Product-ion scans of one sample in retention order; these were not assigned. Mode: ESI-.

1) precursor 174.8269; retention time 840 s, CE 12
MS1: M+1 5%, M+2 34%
174.830 -- 100.0
159.893 -- 16.6
156.931 -- 25.5
145.034 -- 9.1
144.021 -- 16.9
143.053 -- 2.0
143.011 -- 2.1
132.975 -- 14.0
119.016 -- 42.4
109.007 -- 12.3
104.029 -- 6.0
101.007 -- 8.8
100.991 -- 11.9

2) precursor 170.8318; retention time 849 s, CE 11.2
170.834 -- 100.0
152.977 -- 29.2
136.938 -- 20.8
136.862 -- 67.8
136.849 -- 96.8
134.859 -- 72.8
128.856 -- 21.1
109.031 -- 32.2

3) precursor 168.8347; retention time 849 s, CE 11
168.835 -- 64.4
151.998 -- 6.5
139.003 -- 7.9
136.866 -- 5.9
134.866 -- 72.1
134.837 -- 10.2
132.865 -- 32.2
127.074 -- 10.3
125.975 -- 12.9
125.018 -- 100.0
125.000 -- 23.3
124.017 -- 39.1
123.997 -- 16.5

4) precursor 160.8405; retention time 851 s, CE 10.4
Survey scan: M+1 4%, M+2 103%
160.837 -- 100.0
135.007 -- 28.1
133.027 -- 8.2
132.029 -- 9.9
119.040 -- 4.8
119.012 -- 29.8
118.026 -- 36.4
118.004 -- 17.0

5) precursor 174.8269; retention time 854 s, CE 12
174.826 -- 100.0
160.017 -- 40.5
159.866 -- 15.2
130.965 -- 22.5
121.030 -- 30.4
121.013 -- 17.2
119.016 -- 31.7
118.998 -- 8.7
105.033 -- 26.2
101.005 -- 21.6

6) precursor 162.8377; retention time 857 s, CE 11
162.835 -- 100.0
159.886 -- 3.9
145.891 -- 19.5
118.993 -- 15.2
118.007 -- 10.4
114.983 -- 8.2
108.023 -- 16.3
103.044 -- 4.4

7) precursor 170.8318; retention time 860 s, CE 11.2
170.830 -- 100.0
136.863 -- 17.2
134.841 -- 10.6
120.992 -- 23.2
117.000 -- 13.0

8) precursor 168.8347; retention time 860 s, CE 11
168.835 -- 41.4
148.985 -- 4.5
134.866 -- 100.0
132.866 -- 18.3
127.014 -- 14.2
126.041 -- 2.8
126.026 -- 6.6
125.022 -- 56.3
125.013 -- 68.0
107.015 -- 17.1

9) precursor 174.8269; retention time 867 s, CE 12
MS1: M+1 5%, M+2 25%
174.826 -- 100.0
159.884 -- 6.1
159.869 -- 21.4
159.057 -- 20.2
157.908 -- 4.4
157.878 -- 47.3
149.015 -- 12.4
143.011 -- 40.3
134.058 -- 40.7
132.988 -- 47.1
121.030 -- 45.0
121.011 -- 96.6
119.015 -- 64.0
118.964 -- 13.0
116.013 -- 51.6
105.025 -- 26.8
104.996 -- 31.3
101.004 -- 61.5

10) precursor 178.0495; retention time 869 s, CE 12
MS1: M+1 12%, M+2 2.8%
162.838 -- 37.0
162.013 -- 11.7
161.987 -- 67.5
149.016 -- 71.3
135.020 -- 16.4
134.045 -- 100.0
113.001 -- 45.2
109.009 -- 83.0

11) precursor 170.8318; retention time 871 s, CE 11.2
170.833 -- 100.0
136.858 -- 18.0
135.015 -- 1.7
134.865 -- 15.1

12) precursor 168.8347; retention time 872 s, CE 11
168.833 -- 100.0
136.858 -- 15.2
136.842 -- 20.1
135.173 -- 8.6
134.867 -- 51.3
134.846 -- 72.9
132.863 -- 14.3
126.026 -- 24.3
126.015 -- 21.3
125.024 -- 40.2
125.012 -- 63.3
124.019 -- 9.1
109.064 -- 6.4
107.010 -- 15.1
104.993 -- 16.0

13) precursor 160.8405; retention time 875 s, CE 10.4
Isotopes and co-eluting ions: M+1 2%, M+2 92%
160.842 -- 100.0
159.031 -- 4.3
119.012 -- 12.7
118.030 -- 82.6
105.022 -- 6.6
101.925 -- 14.1

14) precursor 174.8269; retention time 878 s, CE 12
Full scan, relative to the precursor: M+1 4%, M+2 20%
174.829 -- 100.0
159.889 -- 22.0
159.866 -- 29.3
156.944 -- 31.9
149.986 -- 25.9
145.013 -- 9.8
141.870 -- 12.2
134.045 -- 34.4
133.030 -- 50.5
119.007 -- 16.3
117.000 -- 26.1
111.007 -- 21.0
107.051 -- 12.7

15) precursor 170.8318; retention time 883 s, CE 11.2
170.832 -- 100.0
154.947 -- 37.5
143.987 -- 32.4
137.874 -- 50.9
136.927 -- 29.8
136.870 -- 56.5
134.845 -- 35.1
132.995 -- 53.3
132.976 -- 72.8
115.019 -- 21.1

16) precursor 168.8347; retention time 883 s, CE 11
168.836 -- 45.6
153.000 -- 7.8
149.024 -- 6.6
136.859 -- 7.2
134.865 -- 47.4
134.851 -- 33.0
132.860 -- 18.8
128.037 -- 4.4
127.017 -- 6.6
126.018 -- 17.3
125.025 -- 100.0
125.004 -- 16.4
106.990 -- 4.9

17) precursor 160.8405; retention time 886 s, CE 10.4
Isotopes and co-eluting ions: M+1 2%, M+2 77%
160.841 -- 96.8
119.141 -- 9.6
119.023 -- 29.5
118.031 -- 100.0
118.011 -- 71.8

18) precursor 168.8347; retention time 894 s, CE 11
168.835 -- 31.7
142.965 -- 6.8
136.931 -- 2.6
136.907 -- 3.8
136.863 -- 6.5
134.866 -- 50.8
134.845 -- 12.8
132.867 -- 9.8
126.022 -- 10.9
125.024 -- 100.0
125.003 -- 19.7
124.965 -- 10.8

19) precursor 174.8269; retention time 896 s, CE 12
159.893 -- 38.2
159.871 -- 100.0
145.034 -- 40.6
140.991 -- 75.2
134.052 -- 39.3
133.026 -- 21.4
132.025 -- 25.3
131.015 -- 28.9
130.959 -- 23.3
125.008 -- 29.3
121.029 -- 36.4
121.011 -- 27.7
119.015 -- 53.8
114.017 -- 40.0
106.998 -- 26.0
103.010 -- 9.4
102.987 -- 28.4
101.006 -- 59.6

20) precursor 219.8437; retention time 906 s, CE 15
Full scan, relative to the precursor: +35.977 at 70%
219.844 -- 23.9
205.833 -- 14.4
203.832 -- 84.8
203.811 -- 25.0
203.785 -- 21.6
202.833 -- 40.1
202.821 -- 24.5
201.832 -- 66.7
186.876 -- 10.0
185.858 -- 9.8
169.835 -- 12.1
168.857 -- 23.8
167.840 -- 10.0
166.865 -- 100.0
166.836 -- 23.0
150.994 -- 7.3
149.066 -- 12.8
147.880 -- 19.3
132.033 -- 14.9
126.997 -- 6.9
121.030 -- 7.0
115.015 -- 11.1

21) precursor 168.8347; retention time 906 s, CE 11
168.833 -- 72.5
152.977 -- 9.0
134.864 -- 100.0
132.862 -- 36.4
128.989 -- 11.3
126.989 -- 16.5
126.022 -- 10.6
125.022 -- 63.2
124.016 -- 12.4
107.008 -- 18.5

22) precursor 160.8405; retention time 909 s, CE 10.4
160.841 -- 100.0
142.999 -- 27.8
118.030 -- 25.0
118.014 -- 27.6

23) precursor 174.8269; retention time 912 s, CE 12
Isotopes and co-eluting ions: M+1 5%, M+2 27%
174.825 -- 76.1
159.880 -- 66.3
154.995 -- 44.8
138.954 -- 4.7
138.923 -- 63.0
132.995 -- 100.0
132.021 -- 46.9
119.014 -- 82.8
107.001 -- 93.0
101.004 -- 15.7

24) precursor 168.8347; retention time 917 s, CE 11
168.836 -- 100.0
136.866 -- 27.4
134.858 -- 40.1
132.868 -- 12.5
132.846 -- 11.8
128.063 -- 7.8
126.023 -- 23.6
125.051 -- 2.7
125.025 -- 79.3
124.013 -- 40.6

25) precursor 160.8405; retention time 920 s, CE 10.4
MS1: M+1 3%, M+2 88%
160.843 -- 100.0
135.041 -- 27.2
120.006 -- 52.3
119.038 -- 25.6
119.025 -- 28.3
118.028 -- 31.5
105.033 -- 20.8
100.058 -- 4.8

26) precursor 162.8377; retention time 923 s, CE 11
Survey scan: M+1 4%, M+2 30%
162.837 -- 100.0
124.001 -- 7.1
118.987 -- 24.8
106.976 -- 10.8
106.965 -- 3.0
102.043 -- 6.8

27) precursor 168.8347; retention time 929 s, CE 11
168.831 -- 74.3
143.008 -- 11.8
136.863 -- 61.1
136.835 -- 4.2
134.862 -- 64.3
132.867 -- 25.5
126.170 -- 2.6
126.006 -- 2.6
125.048 -- 3.7
125.024 -- 100.0
125.009 -- 55.6

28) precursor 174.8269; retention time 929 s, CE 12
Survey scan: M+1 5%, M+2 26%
174.829 -- 100.0
173.012 -- 13.3
157.021 -- 37.8
156.991 -- 24.6
150.012 -- 21.0
134.978 -- 15.1
133.019 -- 26.5
132.056 -- 39.7
121.015 -- 35.4
120.009 -- 46.0
119.008 -- 24.4
114.999 -- 16.5
105.018 -- 21.9
101.010 -- 35.4

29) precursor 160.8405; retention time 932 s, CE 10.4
160.840 -- 100.0
121.003 -- 10.2
119.000 -- 10.2
118.027 -- 36.0
118.010 -- 12.6
105.033 -- 16.7

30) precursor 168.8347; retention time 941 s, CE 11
168.832 -- 50.9
155.194 -- 8.1
136.864 -- 39.5
134.865 -- 76.2
134.836 -- 27.2
126.026 -- 12.5
125.024 -- 100.0
125.012 -- 64.3
124.017 -- 31.2

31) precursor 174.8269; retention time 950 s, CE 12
174.825 -- 100.0
159.910 -- 5.6
156.996 -- 18.9
149.015 -- 31.7
147.992 -- 16.8
145.023 -- 33.8
132.998 -- 9.2
120.017 -- 63.8
119.004 -- 11.6
102.994 -- 29.6
101.016 -- 5.7

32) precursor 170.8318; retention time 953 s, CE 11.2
170.833 -- 100.0
154.947 -- 20.4
141.868 -- 23.8
136.940 -- 31.4
136.919 -- 18.5
136.862 -- 25.4
134.857 -- 27.3
132.037 -- 7.0
126.981 -- 22.3
119.018 -- 7.9
114.019 -- 41.7

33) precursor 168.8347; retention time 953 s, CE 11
168.834 -- 49.9
136.857 -- 13.8
135.006 -- 2.4
134.865 -- 100.0
134.835 -- 45.7
132.875 -- 10.2
126.029 -- 23.6
126.013 -- 15.1
125.020 -- 92.6
124.018 -- 22.1
107.997 -- 6.7

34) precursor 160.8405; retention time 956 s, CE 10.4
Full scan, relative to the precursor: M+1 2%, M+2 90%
160.840 -- 100.0
133.031 -- 38.6
118.029 -- 86.0
118.011 -- 32.8

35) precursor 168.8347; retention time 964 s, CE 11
168.835 -- 63.9
152.951 -- 11.4
136.854 -- 22.4
134.865 -- 100.0
133.019 -- 3.2
132.867 -- 15.8
126.039 -- 8.2
126.027 -- 27.2
125.020 -- 65.9
124.997 -- 26.9

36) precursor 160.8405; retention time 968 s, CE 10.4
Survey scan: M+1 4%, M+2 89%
160.842 -- 100.0
143.032 -- 10.1
119.023 -- 43.9
119.012 -- 45.0
118.052 -- 4.7
118.028 -- 87.7

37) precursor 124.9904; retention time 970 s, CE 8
124.991 -- 100.0
106.981 -- 2.4

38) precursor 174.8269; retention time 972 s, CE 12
174.828 -- 100.0
159.928 -- 19.4
156.930 -- 17.6
148.018 -- 8.6
146.999 -- 12.3
143.020 -- 8.3
138.935 -- 12.8
138.841 -- 14.1
134.986 -- 6.9
134.028 -- 10.4
133.043 -- 25.9
133.001 -- 6.0
129.034 -- 20.2
129.014 -- 21.3
121.156 -- 3.9
121.026 -- 35.0
119.016 -- 44.8
118.975 -- 14.3
105.036 -- 17.6

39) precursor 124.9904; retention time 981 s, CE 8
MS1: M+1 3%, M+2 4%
124.988 -- 100.0
107.925 -- 5.3
106.958 -- 8.4

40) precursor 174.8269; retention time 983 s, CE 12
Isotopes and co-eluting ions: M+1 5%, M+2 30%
174.826 -- 100.0
159.892 -- 39.6
159.861 -- 11.2
145.004 -- 29.1
143.019 -- 39.3
134.958 -- 8.3
130.947 -- 7.4
130.911 -- 22.4
121.028 -- 20.2
119.016 -- 44.0
116.977 -- 36.2
105.015 -- 16.7
104.028 -- 36.9
103.015 -- 18.0
102.973 -- 20.0
101.006 -- 20.7

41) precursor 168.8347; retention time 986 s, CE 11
136.832 -- 8.2
134.865 -- 100.0
134.833 -- 8.1
132.870 -- 17.8
125.025 -- 38.8
125.004 -- 17.8
107.011 -- 41.6

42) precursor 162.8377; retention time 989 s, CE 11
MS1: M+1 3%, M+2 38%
162.834 -- 100.0
144.992 -- 4.5
133.880 -- 10.9
120.915 -- 19.1
120.034 -- 28.8
119.014 -- 27.3
118.989 -- 26.3
115.002 -- 26.1

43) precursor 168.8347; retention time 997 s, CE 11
168.834 -- 100.0
152.994 -- 6.0
136.862 -- 28.8
134.859 -- 22.5
134.843 -- 41.5
132.863 -- 11.5
127.026 -- 3.0

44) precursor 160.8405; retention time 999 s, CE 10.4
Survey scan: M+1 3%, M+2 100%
160.841 -- 100.0
118.011 -- 10.2

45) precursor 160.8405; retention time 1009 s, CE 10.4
160.840 -- 100.0
118.030 -- 11.6
118.011 -- 9.1

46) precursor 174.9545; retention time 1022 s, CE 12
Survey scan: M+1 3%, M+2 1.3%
174.957 -- 16.0
146.935 -- 15.8
143.016 -- 42.3
136.019 -- 15.5
134.990 -- 15.8
133.997 -- 8.0
133.825 -- 6.8
132.995 -- 12.1
131.993 -- 3.4
130.999 -- 3.0
130.964 -- 100.0
121.011 -- 8.8
119.016 -- 14.5
118.993 -- 31.7
110.985 -- 6.0
109.010 -- 27.2
102.984 -- 22.4
100.993 -- 9.0

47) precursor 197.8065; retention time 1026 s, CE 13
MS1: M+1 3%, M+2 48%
197.810 -- 7.4
179.835 -- 4.2
178.859 -- 8.3
164.834 -- 14.4
164.800 -- 12.1
163.813 -- 7.2
162.945 -- 2.6
162.838 -- 100.0
161.841 -- 4.9
160.837 -- 6.9
160.812 -- 23.0
152.964 -- 2.1
147.881 -- 5.5
140.900 -- 5.3
112.938 -- 6.5
110.944 -- 13.7
110.923 -- 9.2
109.046 -- 10.7

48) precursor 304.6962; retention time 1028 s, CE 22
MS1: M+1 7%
270.769 -- 6.2
252.081 -- 6.7
222.950 -- 6.6
202.807 -- 6.7
175.043 -- 4.1
174.946 -- 4.6
174.826 -- 7.0
172.826 -- 37.2
171.833 -- 3.4
170.833 -- 100.0
168.836 -- 74.4
160.965 -- 3.6
160.845 -- 6.9
157.971 -- 6.3
144.954 -- 6.9
144.875 -- 4.0
130.966 -- 13.7
127.885 -- 3.3
124.918 -- 5.4
114.993 -- 3.5
102.910 -- 3.5
100.940 -- 4.0

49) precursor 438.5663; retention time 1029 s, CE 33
174.827 -- 3.1
172.829 -- 32.2
171.832 -- 4.1
171.811 -- 2.5
170.831 -- 100.0
168.834 -- 89.4

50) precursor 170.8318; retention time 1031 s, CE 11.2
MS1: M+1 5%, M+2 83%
130.968 -- 100.0

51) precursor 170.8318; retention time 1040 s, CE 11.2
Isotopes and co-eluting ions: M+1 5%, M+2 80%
170.833 -- 100.0
136.935 -- 23.3
136.923 -- 5.7
106.002 -- 22.6

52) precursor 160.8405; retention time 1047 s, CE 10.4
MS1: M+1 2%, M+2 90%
160.839 -- 100.0
142.895 -- 9.9

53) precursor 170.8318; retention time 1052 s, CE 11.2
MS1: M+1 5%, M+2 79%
170.833 -- 100.0
154.947 -- 26.2
154.930 -- 16.3
145.023 -- 2.0
141.897 -- 6.3
132.991 -- 5.1
130.950 -- 9.9
119.016 -- 4.5
116.080 -- 5.3

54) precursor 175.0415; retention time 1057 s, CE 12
175.043 -- 100.0
157.878 -- 4.9
151.072 -- 3.1
145.035 -- 10.5
143.862 -- 3.5
143.018 -- 12.8
142.984 -- 9.2
141.990 -- 2.8
138.905 -- 4.6
132.997 -- 6.6
131.969 -- 10.5
131.027 -- 7.2
130.968 -- 67.5
130.952 -- 17.7
130.892 -- 3.1
119.016 -- 48.2
117.977 -- 9.5
104.968 -- 4.3
102.983 -- 6.5
102.959 -- 9.4
101.006 -- 17.3
100.990 -- 4.7

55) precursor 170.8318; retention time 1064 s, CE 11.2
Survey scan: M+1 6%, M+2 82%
170.832 -- 100.0
142.965 -- 2.8
141.868 -- 6.0
136.928 -- 8.1
128.878 -- 16.8
126.958 -- 3.0
119.008 -- 11.3
116.989 -- 15.4
104.983 -- 6.6

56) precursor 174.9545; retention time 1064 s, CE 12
157.035 -- 22.7
146.961 -- 34.3
145.037 -- 33.7
142.999 -- 52.1
134.980 -- 36.5
132.987 -- 29.9
131.115 -- 22.5
130.965 -- 88.9
130.943 -- 100.0
130.840 -- 23.2
128.967 -- 42.2
120.021 -- 28.7
119.013 -- 94.5
107.012 -- 19.8
104.009 -- 24.1
103.974 -- 30.2
103.022 -- 30.3
103.005 -- 50.4
102.987 -- 78.4
101.972 -- 99.0
101.005 -- 49.2
100.992 -- 61.3

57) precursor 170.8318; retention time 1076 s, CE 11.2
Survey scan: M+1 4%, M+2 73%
170.832 -- 100.0
154.944 -- 8.0
154.929 -- 17.6
136.960 -- 1.4
136.936 -- 27.8
136.923 -- 7.8
134.914 -- 9.7
132.991 -- 9.5
132.971 -- 11.5
130.965 -- 2.8
130.944 -- 15.5

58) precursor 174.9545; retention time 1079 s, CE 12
156.910 -- 9.2
156.887 -- 51.8
145.032 -- 21.6
138.919 -- 29.8
134.003 -- 15.4
132.962 -- 8.4
131.964 -- 17.0
130.961 -- 74.6
130.063 -- 4.0
130.032 -- 35.2
129.023 -- 14.9
120.015 -- 21.6
119.019 -- 100.0
118.993 -- 23.0
116.988 -- 21.7
103.105 -- 8.6
102.984 -- 19.7
102.969 -- 21.1
102.952 -- 28.1
102.000 -- 19.0
100.990 -- 17.6

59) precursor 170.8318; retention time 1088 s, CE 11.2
170.834 -- 100.0
137.927 -- 11.0
119.019 -- 4.3
104.987 -- 7.4

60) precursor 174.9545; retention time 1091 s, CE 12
174.952 -- 21.2
149.011 -- 37.2
146.935 -- 33.4
143.003 -- 27.2
140.875 -- 58.5
134.989 -- 24.9
134.098 -- 32.6
132.999 -- 24.3
132.975 -- 27.6
130.967 -- 100.0
130.954 -- 63.4
119.016 -- 64.6
118.997 -- 28.9
117.977 -- 7.7
117.044 -- 12.2
117.030 -- 41.4
115.997 -- 12.2
113.008 -- 32.3
109.000 -- 12.4
102.020 -- 4.7
101.003 -- 37.9
100.989 -- 61.1

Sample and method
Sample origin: Homo sapiens
Instrument: Agilent 6550 QTOF
This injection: method: HILIC negative mode; material: follicular fluid; fertility status: Control; sample source: Follicular fluid
Title: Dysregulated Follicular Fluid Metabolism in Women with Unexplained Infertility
